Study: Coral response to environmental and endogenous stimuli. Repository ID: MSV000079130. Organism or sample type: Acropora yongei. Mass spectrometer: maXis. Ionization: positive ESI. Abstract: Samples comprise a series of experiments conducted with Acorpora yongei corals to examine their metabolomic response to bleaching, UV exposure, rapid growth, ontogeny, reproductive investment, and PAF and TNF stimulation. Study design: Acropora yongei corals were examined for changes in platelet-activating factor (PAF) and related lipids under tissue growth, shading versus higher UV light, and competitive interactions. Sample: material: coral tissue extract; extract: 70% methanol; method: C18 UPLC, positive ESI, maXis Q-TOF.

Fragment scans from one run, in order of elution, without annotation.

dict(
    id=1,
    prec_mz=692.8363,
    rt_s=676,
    msms=[
    (133.070,15),
    (158.967,30),
    (200.951,16),
    (216.928,59),
    (226.951,100),
    (234.931,15),
    (237.108,20),
    (265.963,21),
    (284.903,16),
    (294.939,20),
    (353.914,22),
    (361.270,19),
    (362.919,24),
    (379.251,18),
    (404.921,15),
    (414.265,15),
    (459.905,24),
    (546.796,24),
    (556.471,15),
    (621.514,15),
    (674.085,15),
    (689.430,18)
]
)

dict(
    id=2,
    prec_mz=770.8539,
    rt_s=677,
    msms=[
    (158.963,19),
    (184.069,11),
    (205.044,7),
    (216.926,6),
    (226.950,100),
    (294.940,16),
    (296.938,7),
    (320.997,7),
    (362.922,31),
    (369.875,6),
    (388.161,6),
    (412.932,6),
    (423.911,6),
    (430.914,35),
    (498.897,7),
    (505.883,6),
    (566.897,6),
    (615.834,7),
    (630.839,6),
    (642.741,7),
    (710.752,6),
    (711.644,7)
]
)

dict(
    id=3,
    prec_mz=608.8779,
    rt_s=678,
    msms=[
    (125.129,8),
    (135.002,9),
    (150.126,11),
    (200.951,100),
    (201.955,11),
    (226.955,8),
    (251.158,8),
    (293.150,9),
    (307.071,10),
    (336.926,14),
    (374.906,9),
    (379.238,9),
    (387.217,8),
    (395.306,9),
    (404.924,8),
    (407.161,8),
    (409.107,12),
    (432.319,10),
    (508.231,10),
    (529.477,9),
    (538.121,10),
    (606.545,8)
]
)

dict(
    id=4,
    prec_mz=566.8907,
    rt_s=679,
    msms=[
    (138.910,7),
    (158.964,78),
    (159.963,13),
    (176.980,7),
    (211.129,7),
    (226.045,9),
    (226.952,100),
    (227.954,11),
    (234.016,8),
    (250.893,6),
    (261.174,8),
    (277.175,6),
    (294.936,15),
    (301.202,8),
    (347.100,8),
    (363.189,5),
    (431.008,8),
    (431.240,6),
    (506.555,8),
    (508.280,5),
    (525.332,8),
    (564.379,5)
]
)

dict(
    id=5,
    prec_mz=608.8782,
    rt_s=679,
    msms=[
    (129.985,12),
    (163.107,10),
    (172.124,11),
    (184.887,10),
    (200.953,100),
    (201.958,10),
    (202.985,9),
    (208.078,11),
    (226.951,23),
    (238.101,11),
    (265.967,10),
    (268.944,16),
    (269.149,11),
    (275.167,13),
    (279.150,11),
    (311.312,12),
    (320.867,10),
    (336.936,9),
    (337.030,11),
    (385.269,9),
    (431.889,10),
    (475.222,11)
]
)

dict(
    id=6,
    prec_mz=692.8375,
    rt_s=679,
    msms=[
    (199.030,15),
    (200.953,39),
    (216.920,26),
    (217.944,15),
    (219.204,16),
    (226.951,100),
    (232.897,19),
    (243.943,15),
    (294.946,20),
    (321.193,16),
    (336.926,50),
    (352.897,25),
    (353.919,22),
    (355.031,15),
    (362.932,40),
    (421.900,24),
    (472.903,15),
    (502.879,16),
    (519.877,16),
    (559.082,16),
    (687.792,15),
    (689.589,24)
]
)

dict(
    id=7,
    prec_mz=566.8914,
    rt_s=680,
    msms=[
    (90.977,10),
    (105.108,6),
    (150.125,5),
    (158.963,95),
    (159.814,6),
    (193.036,6),
    (198.965,7),
    (226.952,100),
    (227.970,7),
    (239.962,6),
    (254.960,5),
    (284.925,5),
    (294.938,9),
    (295.143,8),
    (301.198,5),
    (347.193,6),
    (393.311,6),
    (409.172,5),
    (472.441,5),
    (500.294,5),
    (564.629,7),
    (565.287,6)
]
)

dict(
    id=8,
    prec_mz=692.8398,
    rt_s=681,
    msms=[
    (150.129,29),
    (158.964,28),
    (200.950,69),
    (201.963,21),
    (216.920,26),
    (218.919,31),
    (226.955,100),
    (244.927,18),
    (270.978,16),
    (279.163,22),
    (327.908,21),
    (356.014,18),
    (362.933,22),
    (366.922,18),
    (381.307,17),
    (411.885,19),
    (430.909,17),
    (449.354,19),
    (679.477,19),
    (689.563,17),
    (690.514,17),
    (691.283,20)
]
)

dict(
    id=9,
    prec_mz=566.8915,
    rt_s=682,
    msms=[
    (90.976,8),
    (123.053,7),
    (158.963,44),
    (159.965,8),
    (160.968,6),
    (200.951,8),
    (205.126,10),
    (216.920,11),
    (226.950,100),
    (227.952,7),
    (231.126,7),
    (259.123,5),
    (294.938,8),
    (295.941,6),
    (366.903,7),
    (395.202,6),
    (415.122,7),
    (433.208,6),
    (479.234,7),
    (483.193,6),
    (507.557,8),
    (542.811,7)
]
)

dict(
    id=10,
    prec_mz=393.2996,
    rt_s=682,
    msms=[
    (103.987,89),
    (107.084,98),
    (129.990,64),
    (179.144,100),
    (180.144,64),
    (221.072,60),
    (255.051,80),
    (269.129,96),
    (274.111,84),
    (323.149,62),
    (331.292,31),
    (375.333,64),
    (391.370,60),
    (393.294,82)
]
)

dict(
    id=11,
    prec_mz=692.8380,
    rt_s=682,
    msms=[
    (158.962,21),
    (174.947,11),
    (190.946,11),
    (200.954,21),
    (216.923,12),
    (218.916,35),
    (226.950,100),
    (269.982,11),
    (282.962,11),
    (288.892,11),
    (294.940,14),
    (319.159,13),
    (336.928,12),
    (362.917,12),
    (404.907,12),
    (438.239,11),
    (462.886,17),
    (530.846,10),
    (658.378,11),
    (675.565,14),
    (682.831,11),
    (691.303,10)
]
)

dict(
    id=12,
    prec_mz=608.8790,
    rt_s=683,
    msms=[
    (132.988,6),
    (134.998,6),
    (150.127,13),
    (158.966,16),
    (197.976,6),
    (200.952,100),
    (226.954,23),
    (251.104,7),
    (265.969,7),
    (266.967,7),
    (268.938,7),
    (270.980,7),
    (294.950,9),
    (335.021,7),
    (336.931,13),
    (352.322,8),
    (362.208,8),
    (393.311,8),
    (538.330,9),
    (544.493,6),
    (549.282,6),
    (605.899,9)
]
)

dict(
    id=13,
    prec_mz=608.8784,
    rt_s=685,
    msms=[
    (129.995,9),
    (132.982,8),
    (200.953,100),
    (218.092,8),
    (226.952,29),
    (228.963,9),
    (265.957,8),
    (268.941,11),
    (269.951,7),
    (294.932,8),
    (335.188,8),
    (336.922,8),
    (337.159,7),
    (337.943,11),
    (378.914,9),
    (379.910,9),
    (404.919,7),
    (418.850,9),
    (471.232,8),
    (552.562,7),
    (553.315,8),
    (577.390,8)
]
)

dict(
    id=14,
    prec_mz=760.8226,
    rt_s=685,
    msms=[
    (159.966,17),
    (189.073,19),
    (226.951,100),
    (233.116,19),
    (243.938,18),
    (294.931,26),
    (345.202,17),
    (352.891,30),
    (353.066,17),
    (363.288,19),
    (420.887,17),
    (430.909,24),
    (436.880,17),
    (472.875,19),
    (480.840,16),
    (488.884,56),
    (489.901,38),
    (498.911,21),
    (515.464,17),
    (556.852,27),
    (557.790,16),
    (558.844,28)
]
)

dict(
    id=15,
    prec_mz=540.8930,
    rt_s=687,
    msms=[
    (158.965,15),
    (197.975,9),
    (198.976,8),
    (200.951,100),
    (201.957,25),
    (202.962,17),
    (217.084,7),
    (218.920,10),
    (223.047,10),
    (226.946,20),
    (242.937,15),
    (256.962,13),
    (294.172,8),
    (294.934,11),
    (295.150,13),
    (307.143,9),
    (310.928,13),
    (336.920,12),
    (445.279,9),
    (493.329,6),
    (495.400,8),
    (521.320,14)
]
)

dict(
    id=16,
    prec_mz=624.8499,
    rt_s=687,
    msms=[
    (200.950,29),
    (201.957,24),
    (218.917,53),
    (226.953,100),
    (243.946,23),
    (283.934,18),
    (284.908,19),
    (294.935,25),
    (333.957,21),
    (336.924,19),
    (340.748,19),
    (362.934,52),
    (385.258,28),
    (404.913,25),
    (411.880,21),
    (420.883,42),
    (421.902,23),
    (421.970,19),
    (422.889,25),
    (488.316,19),
    (557.134,22),
    (557.487,20)
]
)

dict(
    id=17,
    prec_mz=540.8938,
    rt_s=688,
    msms=[
    (109.066,16),
    (124.047,12),
    (135.009,13),
    (158.970,12),
    (194.952,13),
    (200.950,100),
    (201.963,10),
    (208.891,16),
    (218.915,11),
    (226.947,18),
    (251.122,14),
    (253.139,11),
    (294.852,8),
    (308.977,10),
    (310.922,12),
    (319.106,10),
    (406.234,8),
    (417.229,12),
    (456.192,10),
    (475.295,9),
    (539.303,10),
    (539.349,9)
]
)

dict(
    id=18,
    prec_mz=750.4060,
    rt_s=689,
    msms=[
    (158.970,11),
    (200.952,10),
    (216.921,13),
    (226.951,23),
    (236.134,8),
    (249.137,8),
    (265.964,8),
    (270.974,8),
    (279.982,8),
    (294.935,12),
    (336.924,9),
    (394.887,11),
    (430.920,12),
    (483.907,7),
    (499.844,9),
    (709.382,100),
    (710.121,8),
    (710.380,49),
    (711.375,45),
    (712.385,18),
    (713.392,9),
    (747.555,9)
]
)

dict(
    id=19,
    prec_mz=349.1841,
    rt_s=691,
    msms=[
    (129.985,17),
    (147.009,14),
    (184.976,11),
    (211.120,14),
    (219.044,15),
    (308.124,11),
    (347.203,17),
    (347.251,13),
    (349.180,100)
]
)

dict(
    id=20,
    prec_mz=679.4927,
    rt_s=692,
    msms=[
    (135.007,12),
    (158.962,11),
    (200.952,73),
    (201.953,14),
    (202.957,16),
    (216.924,12),
    (226.953,19),
    (268.942,11),
    (270.974,13),
    (270.997,12),
    (336.926,35),
    (350.214,11),
    (401.100,14),
    (404.903,16),
    (410.847,12),
    (430.905,11),
    (445.350,12),
    (447.899,12),
    (508.361,12),
    (580.323,11),
    (677.431,19),
    (679.487,100)
]
)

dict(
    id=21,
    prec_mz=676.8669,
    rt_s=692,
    msms=[
    (123.042,7),
    (158.963,26),
    (200.951,100),
    (216.925,16),
    (226.951,41),
    (268.934,9),
    (291.238,8),
    (294.935,16),
    (310.912,8),
    (317.887,8),
    (336.925,44),
    (362.929,9),
    (363.275,8),
    (364.277,8),
    (401.219,8),
    (407.261,7),
    (438.831,11),
    (461.256,8),
    (515.927,11),
    (541.917,8),
    (544.496,8),
    (582.885,7)
]
)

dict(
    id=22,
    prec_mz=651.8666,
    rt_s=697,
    msms=[
    (107.966,14),
    (158.962,40),
    (200.950,13),
    (218.927,14),
    (226.951,100),
    (242.923,14),
    (243.943,38),
    (244.969,19),
    (279.201,13),
    (280.259,17),
    (296.942,13),
    (309.161,13),
    (334.013,15),
    (371.217,13),
    (378.911,13),
    (396.908,15),
    (459.849,13),
    (489.917,17),
    (585.366,13),
    (648.437,14),
    (648.518,20),
    (649.445,14)
]
)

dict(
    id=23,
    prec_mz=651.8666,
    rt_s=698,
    msms=[
    (107.962,12),
    (108.963,14),
    (135.003,16),
    (158.962,13),
    (159.973,13),
    (200.947,12),
    (207.098,13),
    (226.949,100),
    (243.939,31),
    (244.975,20),
    (290.150,13),
    (295.934,13),
    (371.248,28),
    (372.258,22),
    (379.943,12),
    (381.296,16),
    (383.156,14),
    (399.127,13),
    (406.926,13),
    (434.114,12),
    (449.301,12),
    (449.929,12)
]
)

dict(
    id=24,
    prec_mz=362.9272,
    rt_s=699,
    msms=[
    (90.977,13),
    (104.972,11),
    (122.981,17),
    (123.076,13),
    (124.083,15),
    (133.097,14),
    (135.077,16),
    (158.962,100),
    (179.145,17),
    (212.057,15),
    (226.950,13),
    (230.059,39),
    (231.070,11),
    (231.912,9),
    (232.064,13),
    (241.072,12),
    (242.049,16),
    (257.193,15),
    (273.145,11),
    (331.262,10),
    (344.227,14)
]
)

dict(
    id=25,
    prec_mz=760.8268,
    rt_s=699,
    msms=[
    (107.968,18),
    (186.129,18),
    (197.974,16),
    (200.951,26),
    (216.920,41),
    (226.956,100),
    (242.006,21),
    (285.929,19),
    (286.915,16),
    (291.233,16),
    (294.938,18),
    (343.186,17),
    (352.902,29),
    (353.918,41),
    (354.903,17),
    (369.900,18),
    (378.926,16),
    (379.395,17),
    (420.888,29),
    (430.926,17),
    (502.886,18),
    (635.333,17)
]
)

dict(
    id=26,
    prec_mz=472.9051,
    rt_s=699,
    msms=[
    (129.984,17),
    (135.010,12),
    (140.147,18),
    (200.954,100),
    (201.953,29),
    (226.951,17),
    (227.953,12),
    (249.157,10),
    (267.072,11),
    (268.961,12),
    (270.982,10),
    (290.876,10),
    (322.201,17),
    (323.155,11),
    (335.072,11),
    (335.207,11),
    (336.930,18),
    (345.269,14),
    (413.265,11),
    (470.425,13),
    (471.332,17),
    (471.379,13)
]
)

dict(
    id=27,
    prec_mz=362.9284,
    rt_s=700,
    msms=[
    (90.978,40),
    (109.063,24),
    (123.114,19),
    (139.115,21),
    (147.116,19),
    (158.967,100),
    (160.954,23),
    (176.973,19),
    (179.147,34),
    (203.143,20),
    (205.176,26),
    (226.953,48),
    (230.064,61),
    (231.083,23),
    (233.062,19),
    (241.056,34),
    (242.068,20),
    (249.157,24),
    (261.192,21),
    (345.203,24),
    (361.139,26),
    (361.266,20)
]
)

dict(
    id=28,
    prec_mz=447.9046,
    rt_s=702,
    msms=[
    (106.949,28),
    (107.967,43),
    (109.106,33),
    (133.086,23),
    (150.129,35),
    (158.963,100),
    (175.035,29),
    (175.955,27),
    (176.970,28),
    (226.953,55),
    (279.097,33),
    (282.325,25),
    (296.997,39),
    (311.114,34),
    (333.296,29),
    (381.183,27),
    (381.297,68),
    (382.301,22),
    (444.794,35),
    (445.281,31),
    (445.361,23),
    (446.257,40)
]
)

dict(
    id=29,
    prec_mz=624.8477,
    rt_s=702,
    msms=[
    (107.966,15),
    (129.991,18),
    (158.962,25),
    (170.850,16),
    (181.081,13),
    (183.068,15),
    (200.952,19),
    (201.956,15),
    (216.923,61),
    (217.167,13),
    (226.953,100),
    (227.960,14),
    (267.195,14),
    (334.962,14),
    (340.349,14),
    (355.085,13),
    (355.152,15),
    (429.383,13),
    (462.246,16),
    (474.919,14),
    (491.291,14),
    (560.515,13)
]
)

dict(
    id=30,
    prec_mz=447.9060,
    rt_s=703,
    msms=[
    (107.966,62),
    (158.964,63),
    (175.036,14),
    (175.955,32),
    (226.953,100),
    (242.916,14),
    (243.942,23),
    (294.946,25),
    (312.184,14),
    (313.980,15),
    (329.106,15),
    (332.327,17),
    (336.947,14),
    (379.185,15),
    (381.299,70),
    (382.301,14),
    (431.245,17),
    (445.236,28),
    (445.275,14),
    (445.313,19),
    (445.375,14),
    (446.236,15)
]
)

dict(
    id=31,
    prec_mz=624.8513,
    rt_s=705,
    msms=[
    (149.956,11),
    (158.964,13),
    (172.048,13),
    (216.922,98),
    (218.085,15),
    (218.919,32),
    (226.951,100),
    (255.125,14),
    (285.934,11),
    (294.938,19),
    (298.923,12),
    (318.168,12),
    (319.227,11),
    (352.916,16),
    (376.229,16),
    (394.895,14),
    (419.253,11),
    (424.136,11),
    (503.219,11),
    (581.580,11),
    (621.447,16),
    (621.620,13)
]
)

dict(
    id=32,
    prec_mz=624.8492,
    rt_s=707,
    msms=[
    (135.007,16),
    (158.962,13),
    (200.952,29),
    (216.923,30),
    (217.046,13),
    (217.082,12),
    (217.945,14),
    (226.951,100),
    (237.110,14),
    (254.979,11),
    (263.140,16),
    (265.172,15),
    (284.913,18),
    (290.885,13),
    (294.945,12),
    (300.967,14),
    (311.294,13),
    (362.885,11),
    (412.888,14),
    (489.761,11),
    (557.371,14),
    (563.453,15)
]
)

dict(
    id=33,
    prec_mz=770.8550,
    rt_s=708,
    msms=[
    (158.965,30),
    (184.078,11),
    (191.024,8),
    (205.081,8),
    (226.952,100),
    (294.936,21),
    (303.903,8),
    (316.871,9),
    (362.924,33),
    (363.927,13),
    (396.658,8),
    (407.279,10),
    (430.914,33),
    (431.907,9),
    (448.997,9),
    (472.897,9),
    (498.910,11),
    (564.826,10),
    (568.853,9),
    (634.871,11),
    (648.102,9),
    (654.833,8)
]
)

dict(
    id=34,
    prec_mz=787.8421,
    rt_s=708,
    msms=[
    (150.137,24),
    (184.074,19),
    (216.927,36),
    (226.950,100),
    (243.942,50),
    (244.987,22),
    (294.946,21),
    (307.951,17),
    (310.919,20),
    (362.924,31),
    (378.904,32),
    (379.931,28),
    (430.909,29),
    (446.870,22),
    (446.913,29),
    (447.911,33),
    (523.615,18),
    (583.888,23),
    (624.817,18),
    (692.825,17),
    (731.328,22),
    (732.809,19)
]
)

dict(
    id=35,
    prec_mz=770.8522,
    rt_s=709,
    msms=[
    (108.084,12),
    (158.967,39),
    (224.958,12),
    (226.950,100),
    (226.999,14),
    (228.954,10),
    (270.978,16),
    (294.941,60),
    (327.012,13),
    (352.894,14),
    (354.897,13),
    (362.927,74),
    (363.921,11),
    (371.904,14),
    (404.917,10),
    (430.918,35),
    (435.010,11),
    (498.897,18),
    (511.860,10),
    (558.872,11),
    (561.458,12),
    (573.909,11)
]
)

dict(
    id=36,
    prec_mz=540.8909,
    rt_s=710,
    msms=[
    (129.985,8),
    (134.998,10),
    (158.963,7),
    (159.001,8),
    (198.999,7),
    (200.951,100),
    (203.063,9),
    (226.953,5),
    (231.139,5),
    (261.043,9),
    (267.117,11),
    (270.985,6),
    (271.975,6),
    (306.211,7),
    (327.217,7),
    (336.921,7),
    (340.015,5),
    (414.273,7),
    (483.392,10),
    (520.550,9),
    (538.566,6),
    (539.236,7)
]
)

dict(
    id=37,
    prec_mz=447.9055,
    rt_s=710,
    msms=[
    (107.966,17),
    (158.964,100),
    (160.972,13),
    (175.955,12),
    (207.144,13),
    (219.136,15),
    (226.952,86),
    (242.929,15),
    (243.940,18),
    (249.117,17),
    (251.152,11),
    (255.052,23),
    (262.889,12),
    (311.179,15),
    (323.341,15),
    (326.897,13),
    (381.297,21),
    (382.311,12),
    (403.276,16),
    (407.126,12),
    (415.294,18),
    (446.281,24)
]
)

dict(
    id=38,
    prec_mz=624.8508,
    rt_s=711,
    msms=[
    (158.966,23),
    (200.952,18),
    (216.922,55),
    (218.925,13),
    (226.954,100),
    (265.169,12),
    (265.967,17),
    (282.880,12),
    (282.955,16),
    (284.959,15),
    (285.936,13),
    (294.934,19),
    (298.917,14),
    (303.015,11),
    (336.928,19),
    (340.356,11),
    (353.913,22),
    (362.928,12),
    (497.428,11),
    (512.305,11),
    (554.387,11),
    (622.019,15)
]
)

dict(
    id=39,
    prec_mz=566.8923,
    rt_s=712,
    msms=[
    (90.973,6),
    (158.965,76),
    (201.949,7),
    (216.921,6),
    (226.952,100),
    (227.959,12),
    (229.002,6),
    (232.925,8),
    (279.976,5),
    (284.959,7),
    (293.185,10),
    (294.939,14),
    (311.186,9),
    (362.933,13),
    (373.159,8),
    (393.224,6),
    (395.192,8),
    (409.257,9),
    (413.155,5),
    (437.254,6),
    (564.522,5),
    (565.335,6)
]
)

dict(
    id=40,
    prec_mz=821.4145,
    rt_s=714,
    msms=[
    (158.095,6),
    (158.970,10),
    (161.104,5),
    (206.885,5),
    (226.953,7),
    (254.946,5),
    (265.962,7),
    (300.890,6),
    (311.195,6),
    (344.862,6),
    (403.287,6),
    (410.880,6),
    (430.898,6),
    (507.360,7),
    (566.891,7),
    (685.431,100),
    (685.513,7),
    (686.320,6),
    (686.433,51),
    (687.430,17),
    (688.425,11),
    (727.458,5)
]
)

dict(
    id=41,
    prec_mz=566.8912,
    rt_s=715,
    msms=[
    (107.964,8),
    (148.984,11),
    (158.963,83),
    (159.040,6),
    (159.961,9),
    (169.864,5),
    (181.085,9),
    (226.950,100),
    (227.023,7),
    (227.951,5),
    (229.007,6),
    (281.007,6),
    (294.937,15),
    (334.156,5),
    (361.168,6),
    (362.925,5),
    (377.181,5),
    (385.267,6),
    (391.275,5),
    (430.928,8),
    (496.330,10),
    (564.627,7)
]
)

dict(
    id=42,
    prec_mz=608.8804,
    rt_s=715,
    msms=[
    (107.965,12),
    (135.007,13),
    (137.135,17),
    (149.013,10),
    (158.962,15),
    (200.951,100),
    (218.908,13),
    (226.959,21),
    (227.948,15),
    (232.972,11),
    (264.157,11),
    (265.958,14),
    (266.982,10),
    (268.936,16),
    (310.931,11),
    (336.927,33),
    (339.037,11),
    (355.052,11),
    (385.256,12),
    (473.451,10),
    (543.506,13),
    (606.375,12)
]
)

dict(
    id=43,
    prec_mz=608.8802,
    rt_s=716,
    msms=[
    (132.986,7),
    (158.964,7),
    (161.019,7),
    (175.031,8),
    (197.973,6),
    (200.951,100),
    (202.953,7),
    (203.022,7),
    (226.951,30),
    (268.947,10),
    (269.950,11),
    (270.981,7),
    (281.132,9),
    (336.928,13),
    (347.159,7),
    (359.255,8),
    (387.173,7),
    (402.265,6),
    (404.911,9),
    (408.202,8),
    (434.909,9),
    (543.220,6)
]
)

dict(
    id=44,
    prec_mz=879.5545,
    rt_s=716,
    msms=[
    (158.962,9),
    (200.951,18),
    (216.919,11),
    (217.103,100),
    (226.953,26),
    (242.928,10),
    (285.110,9),
    (336.921,11),
    (338.932,9),
    (352.882,9),
    (362.924,10),
    (400.833,9),
    (404.920,20),
    (430.921,10),
    (474.944,9),
    (479.796,10),
    (480.843,11),
    (499.889,9),
    (537.890,11),
    (540.881,16),
    (651.853,9),
    (855.811,9)
]
)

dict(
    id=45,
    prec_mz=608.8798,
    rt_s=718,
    msms=[
    (132.989,8),
    (134.998,9),
    (158.968,14),
    (200.953,100),
    (200.986,7),
    (216.923,8),
    (226.948,11),
    (228.953,7),
    (265.963,10),
    (268.937,15),
    (270.982,8),
    (292.315,11),
    (336.143,9),
    (336.928,12),
    (353.222,7),
    (379.920,8),
    (413.284,9),
    (459.262,9),
    (472.808,7),
    (507.320,8),
    (556.844,9),
    (605.373,10)
]
)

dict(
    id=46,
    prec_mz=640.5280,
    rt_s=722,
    msms=[
    (158.962,8),
    (162.023,5),
    (200.951,11),
    (217.122,7),
    (218.124,4),
    (226.955,10),
    (244.979,5),
    (278.249,7),
    (294.945,5),
    (299.198,5),
    (311.294,5),
    (345.192,5),
    (368.877,5),
    (385.268,100),
    (385.324,6),
    (386.268,18),
    (387.286,8),
    (430.951,5),
    (505.892,5),
    (586.515,4),
    (637.388,5),
    (640.528,20)
]
)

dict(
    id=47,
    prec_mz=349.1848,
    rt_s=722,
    msms=[
    (123.085,16),
    (164.146,5),
    (230.060,9),
    (347.156,11),
    (347.252,12),
    (349.184,100)
]
)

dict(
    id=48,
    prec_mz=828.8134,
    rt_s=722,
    msms=[
    (164.140,20),
    (200.949,15),
    (226.953,100),
    (270.965,15),
    (336.924,16),
    (364.931,15),
    (401.938,16),
    (420.888,46),
    (472.895,17),
    (488.867,41),
    (490.874,23),
    (499.903,16),
    (555.089,18),
    (556.853,46),
    (557.884,38),
    (568.874,18),
    (623.040,17),
    (624.860,18),
    (634.908,15),
    (687.082,19),
    (692.859,17),
    (760.805,15)
]
)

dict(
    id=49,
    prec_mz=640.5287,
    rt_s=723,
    msms=[
    (107.968,5),
    (200.956,6),
    (216.922,6),
    (217.122,3),
    (218.098,4),
    (226.950,11),
    (234.950,3),
    (235.139,4),
    (265.961,3),
    (273.142,3),
    (278.248,5),
    (363.289,13),
    (367.203,3),
    (385.271,100),
    (386.274,36),
    (387.282,5),
    (425.135,4),
    (431.019,4),
    (439.860,3),
    (539.422,4),
    (576.388,3),
    (640.533,23)
]
)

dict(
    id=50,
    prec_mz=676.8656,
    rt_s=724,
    msms=[
    (104.992,17),
    (135.008,20),
    (158.965,35),
    (200.953,65),
    (207.959,18),
    (218.917,19),
    (226.952,62),
    (259.163,17),
    (265.959,16),
    (268.966,18),
    (294.947,19),
    (336.927,100),
    (362.944,25),
    (363.278,24),
    (364.291,18),
    (394.130,22),
    (404.917,88),
    (472.907,79),
    (515.881,20),
    (519.467,17),
    (540.891,25),
    (638.890,19)
]
)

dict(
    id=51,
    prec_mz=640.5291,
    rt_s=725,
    msms=[
    (132.994,4),
    (192.104,4),
    (200.951,5),
    (216.918,8),
    (226.950,11),
    (273.153,9),
    (278.243,12),
    (279.251,4),
    (282.948,3),
    (297.158,4),
    (302.209,4),
    (345.198,6),
    (351.972,4),
    (363.282,5),
    (371.114,3),
    (385.208,4),
    (385.273,100),
    (385.353,4),
    (386.272,10),
    (401.258,3),
    (527.398,4),
    (640.529,21)
]
)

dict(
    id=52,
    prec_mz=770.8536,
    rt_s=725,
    msms=[
    (150.127,84),
    (151.132,8),
    (158.962,15),
    (179.143,7),
    (186.081,7),
    (226.952,100),
    (227.958,9),
    (243.945,12),
    (292.892,8),
    (294.939,21),
    (362.926,48),
    (363.291,29),
    (364.292,13),
    (364.922,8),
    (401.947,8),
    (430.918,33),
    (430.964,9),
    (472.909,7),
    (498.901,22),
    (695.857,8),
    (756.662,8),
    (768.619,8)
]
)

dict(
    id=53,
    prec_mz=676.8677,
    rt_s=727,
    msms=[
    (158.967,19),
    (200.952,100),
    (201.954,12),
    (226.953,19),
    (232.888,15),
    (265.963,12),
    (269.280,11),
    (270.980,22),
    (294.933,12),
    (311.066,14),
    (321.857,12),
    (336.929,61),
    (337.922,15),
    (362.912,13),
    (364.274,15),
    (393.314,13),
    (404.914,15),
    (413.276,13),
    (445.293,12),
    (498.925,11),
    (521.140,14),
    (607.438,13)
]
)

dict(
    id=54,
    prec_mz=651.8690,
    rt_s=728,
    msms=[
    (90.981,13),
    (158.964,40),
    (195.094,15),
    (200.953,13),
    (216.915,15),
    (226.949,100),
    (227.959,15),
    (242.930,13),
    (243.851,16),
    (243.945,27),
    (294.941,19),
    (310.935,25),
    (311.067,21),
    (336.934,13),
    (362.921,14),
    (366.912,13),
    (404.915,13),
    (424.839,16),
    (434.201,14),
    (447.914,13),
    (466.290,13),
    (593.817,14)
]
)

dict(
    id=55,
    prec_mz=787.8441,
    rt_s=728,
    msms=[
    (158.962,58),
    (200.951,46),
    (226.950,100),
    (243.940,44),
    (265.962,18),
    (294.940,31),
    (310.919,43),
    (312.008,20),
    (313.036,19),
    (362.919,34),
    (378.908,43),
    (379.921,32),
    (382.296,21),
    (421.956,18),
    (446.901,39),
    (447.898,51),
    (448.933,20),
    (471.206,19),
    (514.892,22),
    (515.767,26),
    (566.904,18),
    (608.865,18)
]
)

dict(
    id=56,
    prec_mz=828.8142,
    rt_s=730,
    msms=[
    (90.977,21),
    (151.153,18),
    (158.963,29),
    (216.924,53),
    (226.827,18),
    (226.953,100),
    (227.948,18),
    (249.166,22),
    (285.938,22),
    (304.118,18),
    (336.927,18),
    (337.236,21),
    (352.897,40),
    (401.202,18),
    (401.923,18),
    (421.905,28),
    (430.918,23),
    (470.338,22),
    (474.948,26),
    (488.878,26),
    (527.101,18),
    (556.870,32)
]
)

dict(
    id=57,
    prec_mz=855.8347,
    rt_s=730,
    msms=[
    (200.956,27),
    (223.959,23),
    (226.950,100),
    (265.117,24),
    (294.929,25),
    (310.932,29),
    (311.937,22),
    (323.066,22),
    (362.927,32),
    (378.921,25),
    (383.094,25),
    (394.987,22),
    (430.926,54),
    (446.907,27),
    (480.069,28),
    (514.870,28),
    (515.892,37),
    (582.874,28),
    (583.884,22),
    (599.354,28),
    (652.909,23),
    (725.689,23)
]
)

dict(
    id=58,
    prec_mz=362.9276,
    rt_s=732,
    msms=[
    (90.976,42),
    (109.066,22),
    (123.040,17),
    (123.077,21),
    (135.117,27),
    (137.133,17),
    (147.112,22),
    (149.115,21),
    (149.137,21),
    (158.962,100),
    (160.965,21),
    (161.021,21),
    (165.107,20),
    (179.139,20),
    (193.163,36),
    (226.949,38),
    (230.058,51),
    (232.056,38),
    (242.050,19),
    (250.211,18),
    (307.208,19),
    (331.263,23)
]
)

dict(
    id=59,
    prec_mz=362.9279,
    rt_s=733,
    msms=[
    (90.977,17),
    (123.082,29),
    (136.077,23),
    (157.096,21),
    (158.964,100),
    (162.124,20),
    (176.975,18),
    (177.131,23),
    (179.144,55),
    (180.147,20),
    (206.153,20),
    (226.958,15),
    (230.061,56),
    (232.054,20),
    (240.055,35),
    (242.046,21),
    (300.276,13),
    (307.234,19),
    (314.702,14),
    (316.296,17),
    (331.267,33),
    (361.249,20)
]
)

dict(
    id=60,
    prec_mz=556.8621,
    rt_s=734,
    msms=[
    (90.978,17),
    (128.953,17),
    (140.957,19),
    (148.938,15),
    (150.124,16),
    (158.962,92),
    (197.077,18),
    (200.950,35),
    (202.164,18),
    (216.922,100),
    (217.020,15),
    (218.920,60),
    (225.940,16),
    (226.952,72),
    (235.125,17),
    (265.970,18),
    (294.941,18),
    (373.266,17),
    (489.320,16),
    (554.365,17),
    (554.395,24),
    (554.872,16)
]
)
